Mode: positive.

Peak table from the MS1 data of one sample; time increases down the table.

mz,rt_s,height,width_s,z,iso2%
596.609,902,1.8e1,4,-,-
494.480,902,1.7e1,9,-,-
109.517,902,1.4e1,5,-,-
561.522,902,1.4e1,5,-,-
138.979,902,3.0e1,9,-,-
521.484,902,1.5e1,7,-,-
591.559,902,1.4e1,2,-,-
586.538,902,1.3e1,5,-,-
621.452,902,1.1e1,4,-,-
625.657,902,1.1e1,5,-,-
592.585,903,3.2e1,3,-,-
520.488,903,2.7e1,10,-,-
286.910,903,2.1e1,3,-,-
616.577,903,2.0e1,6,-,-
113.515,903,1.8e1,6,-,-
635.641,903,1.4e1,5,-,-
271.099,903,1.1e1,6,-,-
534.501,903,2.4e1,5,-,-
569.587,903,1.2e1,6,-,-
111.952,903,1.2e1,7,-,-
145.957,904,5.4e1,36,-,-
117.962,904,3.6e1,34,-,-
524.521,904,3.1e1,6,-,-
113.969,904,2.6e1,7,-,-
632.618,904,2.3e1,6,-,-
630.587,904,2.2e1,8,-,-
542.210,904,2.1e1,9,-,-
543.191,904,2.0e1,4,-,-
656.607,904,1.7e1,5,-,-
147.950,904,1.5e1,4,-,-
185.992,904,1.5e1,10,-,-
556.579,904,1.2e1,7,-,-
102.509,904,1.2e1,11,-,-
142.991,904,4.5e1,21,-,-
512.505,904,2.5e1,6,-,-
114.017,904,2.1e1,4,-,-
674.665,904,2.1e1,6,-,-
535.504,904,1.6e1,9,-,-
282.277,904,1.3e1,4,-,-
649.642,904,1.3e1,5,-,-
